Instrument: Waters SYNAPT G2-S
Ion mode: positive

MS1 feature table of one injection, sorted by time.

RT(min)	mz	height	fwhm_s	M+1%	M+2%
12.44	333.0845	4.8e3	34	-	-
12.44	116.0710	4.4e3	74	-	-
12.44	404.2217	2.2e3	30	-	-
12.50	374.2144	5.8e3	34	-	-
12.50	760.2158	5.7e3	51	53	-
12.50	646.1678	3.4e3	25	-	-
12.50	658.3555	2.7e3	25	-	-
12.50	845.4271	2.6e3	48	-	-
12.50	830.4040	2.4e3	26	-	-
12.59	343.2084	3.1e3	18	-	-
12.65	487.2574	3.0e3	26	-	-
12.73	262.1499	9.0e3	21	-	-
12.73	306.1178	6.2e3	12	-	-
12.73	273.1439	5.1e3	17	-	-
12.73	301.1515	4.2e3	17	-	-
12.73	244.1651	3.0e3	56	-	-
12.73	831.4171	2.5e3	39	-	-
12.79	246.1810	9.6e3	26	-	-
12.79	275.1713	6.6e3	25	-	-
12.79	102.0554	6.4e3	14	-	-
12.79	426.2448	4.4e3	14	-	-
12.79	610.1821	4.1e3	104	-	-
12.79	114.0551	2.6e3	47	-	-
12.79	814.0525	2.2e3	35	-	-
12.88	601.3332	4.0e3	90	-	-
12.88	112.1125	3.9e3	30	-	-
12.94	364.1206	5.6e3	21	-	-
12.94	208.1694	2.2e3	90	-	-
13.00	832.2430	4.1e3	111	-	-
13.00	814.3393	2.6e3	26	-	-
13.00	834.2224	2.3e3	47	-	-
13.00	816.4058	2.1e3	46	-	-
13.00	818.4114	1.7e3	26	-	-
13.08	746.2243	8.5e3	30	-	-
13.08	812.3939	6.6e3	30	-	-
13.08	833.2361	6.1e3	35	-	-
13.08	812.5494	3.2e3	21	-	-
13.08	848.2186	2.5e3	30	-	-
13.08	814.4228	2.4e3	21	-	-
13.08	813.8686	2.3e3	25	-	-
13.15	710.2208	6.3e3	34	-	-
13.15	814.2299	2.9e3	47	-	-
13.23	832.2258	3.2e3	17	-	-
13.23	846.0619	2.7e3	39	-	-
13.29	259.1285	9.1e3	21	-	-
13.29	277.1388	7.8e3	51	-	-
13.29	827.9173	3.8e3	26	-	-
13.29	829.3966	2.8e3	42	-	-
13.37	298.0964	7.2e3	17	-	-
13.37	763.3709	6.5e3	30	-	-
13.37	812.4159	5.1e3	21	-	-
13.37	211.1066	2.2e3	42	-	-
13.37	822.4123	2.1e3	39	-	-
13.44	342.1383	9.9e3	12	-	-
13.44	793.3872	4.9e3	30	-	-
13.44	834.2408	4.5e3	90	-	-
13.44	827.7485	3.5e3	37	-	-
13.44	444.7285	3.1e3	30	-	-
13.44	251.1133	2.8e3	21	-	-
13.50	828.2451	7.8e3	25	-	-
13.58	833.2407	4.6e3	39	-	-
13.58	709.9302	4.2e3	35	-	-
13.58	206.1517	3.4e3	51	-	-
13.64	828.0788	6.9e3	44	76	-
13.64	828.2584	5.9e3	42	-	-
13.64	786.1900	5.8e3	44	-	-
13.64	814.1444	5.6e3	47	-	-
13.64	806.3921	4.9e3	65	-	-
13.64	814.2419	3.6e3	44	-	-
13.64	831.7575	3.4e3	21	-	-
13.64	797.1859	3.4e3	30	-	-
13.64	812.5907	3.4e3	26	-	-
13.64	802.3964	2.9e3	39	-	-
13.73	793.3990	5.3e3	26	-	-
13.73	817.1390	4.5e3	39	-	-
13.73	783.6176	4.4e3	47	-	-
13.73	822.4562	4.3e3	22	-	-
13.73	845.9591	3.9e3	25	-	-
13.73	838.6232	3.4e3	26	-	-
13.73	771.3733	3.1e3	63	-	-
13.79	785.7920	7.0e3	30	-	-
13.79	783.3815	6.6e3	39	-	-
13.79	766.8818	5.8e3	51	-	-
13.79	842.4027	5.4e3	55	-	-
13.79	814.3275	5.4e3	76	-	-
13.79	844.4098	5.0e3	89	-	-
13.79	803.2300	5.0e3	30	-	-
13.79	801.9549	4.5e3	52	-	-
13.79	842.1617	4.4e3	39	-	-
13.79	799.8008	4.1e3	42	-	-
13.79	802.8123	4.1e3	42	-	-
13.79	770.2795	3.9e3	47	-	-
13.79	841.9479	3.9e3	60	-	-
13.79	810.9952	3.7e3	34	-	-
13.79	821.4448	3.4e3	39	-	-
13.79	849.3657	3.0e3	47	-	-
13.87	847.6017	6.9e3	17	-	-
13.87	801.3778	6.1e3	21	-	-
13.87	809.1508	5.4e3	30	-	-
13.87	807.1913	5.3e3	21	-	-
13.87	832.6562	5.2e3	25	-	-
13.87	767.0041	4.8e3	35	-	-
13.87	808.3815	4.8e3	44	-	-
13.87	843.1427	4.7e3	30	-	-
13.87	802.0008	4.5e3	34	-	-
13.87	847.5684	4.0e3	85	-	-
13.87	762.3685	3.7e3	34	-	-
13.87	832.7041	3.0e3	42	-	-
13.93	839.1987	1.0e4	30	-	-
13.93	799.7185	1.0e4	26	-	-
13.93	763.1359	9.8e3	21	-	-
13.93	839.4405	9.2e3	30	85	-
13.93	785.9951	8.9e3	17	-	-
13.93	839.7502	7.6e3	21	-	-
13.93	763.3579	7.6e3	47	-	-
13.93	841.2955	7.5e3	16	63	-
13.93	832.4038	7.2e3	51	100	-
13.93	839.1462	7.2e3	26	-	-
13.93	801.4296	6.7e3	16	-	-
13.93	765.0934	6.5e3	30	-	-
13.93	841.3946	6.2e3	47	-	-
13.93	770.6031	6.0e3	30	-	-
13.93	839.8116	5.9e3	39	-	-
13.93	785.5938	4.8e3	30	-	-
13.93	841.5996	4.5e3	30	-	-
13.93	842.1414	4.2e3	21	-	-
13.93	805.9975	4.2e3	21	-	-
13.93	801.3933	4.1e3	47	-	-
13.93	841.5115	4.1e3	39	-	-
13.93	770.4156	3.4e3	63	-	-
13.93	832.1459	3.0e3	30	-	-
14.08	808.8012	9.0e3	30	-	-
14.08	809.0444	8.6e3	30	-	-
14.08	808.8926	8.4e3	25	-	-
14.08	808.9996	7.3e3	21	-	-
14.14	809.6956	6.6e3	30	-	-
14.14	840.9515	3.6e3	30	90	-
14.22	615.3469	5.9e3	51	67	-
14.22	814.0593	3.5e3	30	-	-
14.29	769.2337	3.9e3	68	-	-
14.29	847.7956	2.7e3	51	-	-
14.37	763.6514	3.7e3	26	-	-
14.37	810.7981	3.2e3	21	-	-
14.37	809.9091	2.7e3	42	-	-
14.43	814.4076	8.0e3	16	-	-
14.43	830.2503	5.5e3	30	-	-
14.43	849.7602	4.7e3	46	-	-
14.43	845.9544	4.6e3	21	-	-
14.43	841.7646	3.7e3	46	-	-
14.43	765.3840	3.7e3	21	-	-
14.43	826.8656	3.4e3	38	-	-
14.43	827.5501	2.6e3	42	-	-
14.49	803.9118	4.3e3	30	-	-
14.49	823.9973	3.5e3	43	-	-
14.49	826.8468	3.4e3	56	-	-
14.49	847.8452	3.4e3	46	-	-
14.49	809.9463	3.2e3	30	-	-
14.49	779.5155	2.4e3	38	-	-
14.49	848.6568	2.4e3	35	-	-
14.58	792.0733	1.0e4	30	-	-
14.58	679.3485	6.0e3	17	-	-
14.58	791.9025	5.5e3	30	-	-
14.58	803.8047	5.3e3	21	-	-
14.58	803.3934	3.7e3	30	-	-
14.58	798.4111	3.5e3	75	-	-
14.58	818.1408	3.4e3	35	-	-
14.58	799.3939	2.9e3	38	-	-
14.58	762.3931	2.6e3	33	-	-
14.64	803.7045	7.2e3	17	-	-
14.64	679.2086	6.6e3	21	-	-
14.64	846.2576	3.2e3	47	-	-
14.64	841.0596	2.5e3	47	-	-
14.72	803.6067	5.3e3	33	-	-
14.72	842.6732	3.7e3	43	-	-
14.72	828.4225	3.6e3	26	-	-
14.72	836.4129	3.1e3	30	-	-
14.72	815.4090	2.9e3	38	-	-
14.78	822.6776	4.9e3	30	-	-
14.78	823.0569	3.2e3	42	-	-
14.78	813.4051	2.9e3	42	-	-
14.78	822.4220	2.9e3	33	-	-
14.78	822.8074	2.1e3	30	-	-
14.87	833.2490	5.2e3	26	-	-
14.87	845.9684	4.8e3	47	-	-
14.87	820.4100	4.4e3	21	-	-
14.87	769.0599	4.1e3	38	-	-
14.87	831.0482	3.7e3	38	-	-
14.87	821.2481	3.0e3	33	-	-
14.87	834.3289	2.5e3	30	-	-
14.87	816.0429	2.5e3	25	-	-
14.87	825.7405	2.4e3	33	-	-
14.87	834.1763	2.3e3	30	-	-
14.93	770.7304	8.8e3	21	-	-
14.93	770.8983	8.2e3	17	-	-
14.93	810.2829	7.7e3	21	-	-
14.93	820.6753	3.4e3	38	72	-
14.93	830.9926	3.3e3	38	-	-
14.93	827.4137	2.8e3	64	-	-
14.93	835.0609	2.7e3	25	-	-
14.93	821.1139	2.6e3	33	-	-
14.93	830.3570	2.6e3	21	-	-
14.93	705.2186	2.2e3	38	-	-
14.99	769.1442	4.9e3	52	-	-
14.99	761.8998	4.5e3	21	-	-
14.99	846.1584	4.4e3	51	-	-
14.99	845.8552	3.8e3	21	-	-
14.99	814.6089	3.4e3	25	-	-
14.99	830.0846	3.1e3	51	-	-
14.99	705.1386	3.1e3	35	-	-
14.99	830.9277	2.9e3	21	-	-
14.99	841.4277	2.5e3	30	-	-
15.07	846.0584	5.1e3	59	-	-
15.07	845.9538	4.7e3	26	-	-
15.07	794.4123	3.7e3	47	-	-
15.07	829.4145	3.2e3	38	-	-
15.07	813.9643	3.0e3	26	-	-
15.07	846.3677	2.2e3	35	-	-
15.13	813.9560	8.2e3	25	-	-
15.13	814.0556	7.3e3	30	-	-
15.13	814.4219	6.7e3	17	-	-
15.13	689.1975	4.9e3	30	-	-
15.13	828.8830	4.4e3	21	-	-
15.13	829.0657	3.2e3	33	-	-
15.13	792.2449	2.2e3	26	-	-
15.13	104.1073	1.8e3	38	-	-
15.22	746.2967	8.9e3	26	-	-
15.22	814.1406	8.7e3	30	-	-
15.22	814.3237	8.4e3	22	-	-
15.22	828.9633	8.0e3	21	-	-
15.22	759.7221	6.5e3	14	-	-
15.22	759.8019	5.7e3	33	-	-
15.22	828.6902	5.7e3	21	-	-
15.22	814.2242	5.6e3	59	-	-
15.22	746.3742	5.2e3	37	-	-
15.22	746.2126	4.9e3	63	122	-
15.22	689.1219	4.8e3	26	-	-
15.22	746.6255	4.6e3	30	-	-
15.22	828.7780	4.6e3	38	-	-
15.22	769.2439	4.3e3	30	-	-
15.22	769.4269	3.9e3	51	-	-
15.22	760.0531	3.9e3	30	-	-
15.22	814.2472	3.7e3	21	-	-
15.22	829.1440	3.7e3	59	-	-
15.22	515.7650	3.4e3	30	-	-
15.22	701.5081	3.4e3	22	-	-
15.22	814.5048	3.2e3	42	-	-
15.22	816.1424	2.7e3	38	-	-
15.22	763.2158	2.5e3	29	-	-
15.22	476.2755	1.6e3	29	-	-
15.28	807.2161	6.8e3	21	-	-
15.28	689.0415	6.0e3	30	-	-
15.28	688.9662	4.2e3	21	-	-
15.28	484.7531	3.1e3	16	-	-
15.28	746.1266	2.9e3	21	176	-
15.28	830.4194	2.9e3	26	-	-
15.28	759.6311	2.7e3	33	208	-
15.28	701.3530	2.5e3	21	-	-
15.28	754.0561	2.0e3	21	-	-
15.36	298.1868	8.9e3	50	-	-
15.36	239.1137	8.8e3	54	-	-
15.36	172.1085	8.1e3	21	-	-
15.36	747.1929	6.8e3	16	-	-
15.36	363.1154	5.1e3	21	-	-
15.36	814.0432	4.8e3	21	-	-
15.36	624.2860	4.3e3	16	-	-
15.36	508.7571	3.3e3	33	67	-
15.36	542.1452	2.5e3	21	-	-
15.36	133.0977	2.3e3	24	-	-
15.36	616.7996	2.2e3	16	-	-
15.36	325.1598	2.1e3	21	-	-
15.36	580.3170	2.1e3	16	-	-
15.36	128.0708	2.1e3	17	-	-
15.36	100.0762	2.1e3	33	-	-
15.36	246.1809	2.0e3	29	-	-
15.36	188.1761	1.7e3	41	-	-
15.36	115.0870	1.5e3	34	-	-
15.42	309.1651	9.4e3	24	-	-
15.42	225.1235	6.0e3	24	-	-
15.42	291.1543	4.8e3	29	-	-
15.42	381.0785	4.5e3	29	-	-
15.42	273.1441	4.2e3	24	-	-
15.42	297.1443	3.7e3	34	-	-
15.42	331.1473	3.4e3	17	-	-
15.42	585.1419	3.3e3	17	-	-
15.42	426.1550	3.3e3	24	-	-
15.42	296.0656	2.2e3	26	-	-
15.42	364.1202	2.1e3	17	-	-
15.42	544.1324	2.0e3	17	-	-
15.42	205.1546	2.0e3	29	-	-
15.42	323.1942	1.7e3	29	-	-
15.48	380.0952	4.1e3	26	-	-
15.48	551.3036	2.2e3	20	-	-
15.48	246.1341	1.3e3	20	-	-
15.62	158.1292	8.3e3	36	-	-
15.62	116.0711	8.0e3	33	9	-
15.62	158.0930	3.4e3	29	-	-
15.62	787.6238	3.0e3	20	-	-
15.62	799.6181	1.5e3	22	67	-
15.62	762.6141	1.2e3	24	-	-
15.62	811.6172	1.2e3	17	-	-
15.62	417.0333	1.1e3	166	-	-
15.62	371.2267	8.5e2	34	-	-
15.62	812.6081	8.5e2	17	-	-
15.62	487.5021	7.3e2	17	-	-
15.62	825.6249	7.2e2	20	-	-
15.62	206.1182	5.6e2	17	-	-
15.70	813.6317	4.7e3	24	34	-
15.70	839.6423	2.5e3	34	77	-
15.70	358.0676	9.2e2	144	-	-
15.70	224.1278	8.1e2	54	-	-
15.70	754.6936	8.1e2	29	-	-
15.70	773.5802	7.4e2	37	-	-
15.70	285.3347	7.0e2	29	-	-
15.70	241.1058	6.9e2	29	-	-
15.70	777.6248	5.5e2	20	-	-
15.76	827.6498	5.7e3	24	56	-
15.76	801.6330	5.3e3	37	43	-
15.76	787.6119	4.5e3	20	38	-
15.76	775.6193	3.1e3	24	-	-
15.76	431.0856	2.3e3	83	-	-
15.76	814.6281	2.0e3	20	-	-
15.76	839.6570	1.8e3	37	-	-
15.76	766.6905	1.6e3	17	-	-
15.76	792.7006	1.6e3	34	-	-
15.76	599.5004	1.2e3	16	-	-
15.76	818.7152	9.8e2	37	78	-
15.76	846.7664	9.3e2	49	-	-
15.76	509.4479	9.1e2	46	-	-
15.76	754.6814	8.3e2	20	-	-
15.76	490.0549	6.0e2	49	-	-
15.84	789.6336	6.8e3	25	61	16
15.84	356.0698	6.2e3	148	-	-
15.84	794.7182	5.1e3	25	63	-
15.84	846.7501	3.3e3	20	47	-
15.84	266.9988	3.3e3	71	-	-
15.84	326.9656	2.3e3	66	35	31
15.84	780.7061	2.0e3	25	62	-
15.84	400.9837	1.7e3	58	-	-
15.84	825.6926	1.5e3	25	39	81
15.84	267.9989	1.3e3	41	-	-
15.84	521.4555	1.3e3	37	-	-
15.84	495.4387	1.2e3	37	-	-
15.84	806.7316	1.1e3	29	-	-
15.84	832.7383	1.0e3	24	68	-
15.84	775.6054	1.0e3	37	-	-
15.84	750.5221	7.6e2	24	-	-
15.84	818.7324	7.5e2	20	-	-
15.84	252.1955	5.7e2	46	-	-
15.84	176.8755	5.5e2	20	-	-
15.90	803.6497	9.2e3	24	54	25
15.90	341.0173	8.5e3	132	30	22
15.90	796.7332	7.9e3	20	52	14
15.90	808.7354	6.0e3	24	54	-
15.90	820.7366	5.4e3	20	54	-
15.90	523.4699	5.0e3	37	35	-
15.90	817.6744	4.9e3	32	-	-
15.90	782.7200	4.2e3	29	47	-
15.90	415.0359	4.0e3	210	42	-
15.90	503.1056	3.7e3	210	-	-
15.90	834.7572	3.3e3	34	58	-
15.90	768.7044	2.9e3	29	63	-
15.90	221.0845	2.5e3	178	-	-
15.90	509.4575	2.0e3	34	41	-
15.90	535.4695	1.9e3	29	-	-
15.90	806.7196	1.9e3	32	60	-
15.90	809.7506	1.8e3	29	-	-
15.90	223.0633	1.7e3	91	-	-
15.90	801.6932	1.5e3	17	-	-
15.90	268.9782	1.5e3	66	-	-
15.90	371.1013	1.3e3	79	-	-
15.90	834.7345	1.2e3	41	-	-
15.90	799.6704	1.1e3	29	-	-
15.90	547.4725	8.7e2	61	-	-
15.90	841.7281	8.2e2	25	-	-
15.90	783.7368	8.0e2	41	-	-
15.90	265.0184	7.7e2	69	-	-
15.90	561.4825	6.6e2	20	-	-
15.90	475.0014	5.6e2	25	-	-
15.90	468.3877	5.6e2	62	-	-
15.96	822.7497	1.0e4	20	44	-
15.96	848.7671	8.7e3	25	43	-
15.96	836.7650	6.1e3	20	56	-
15.96	537.4859	5.8e3	29	34	-
15.96	549.4863	4.7e3	29	34	-
15.96	357.0674	4.5e3	107	-	-
15.96	834.7480	4.1e3	25	63	-
15.96	207.0324	3.7e3	140	-	-
15.96	575.5007	3.0e3	37	53	-
15.96	563.5012	2.4e3	29	43	-
15.96	601.5190	1.9e3	29	44	-
15.96	505.1045	1.5e3	120	-	-
15.96	369.3504	1.5e3	24	-	-
15.96	829.7177	1.4e3	34	-	-
15.96	815.7073	1.2e3	37	62	-
15.96	209.0113	1.1e3	58	-	-
15.96	324.9849	1.1e3	42	-	-
15.96	577.1255	7.8e2	149	-	-
15.96	813.6937	7.3e2	24	-	-
15.96	787.6799	7.1e2	32	-	-
15.96	563.0736	6.3e2	46	-	-
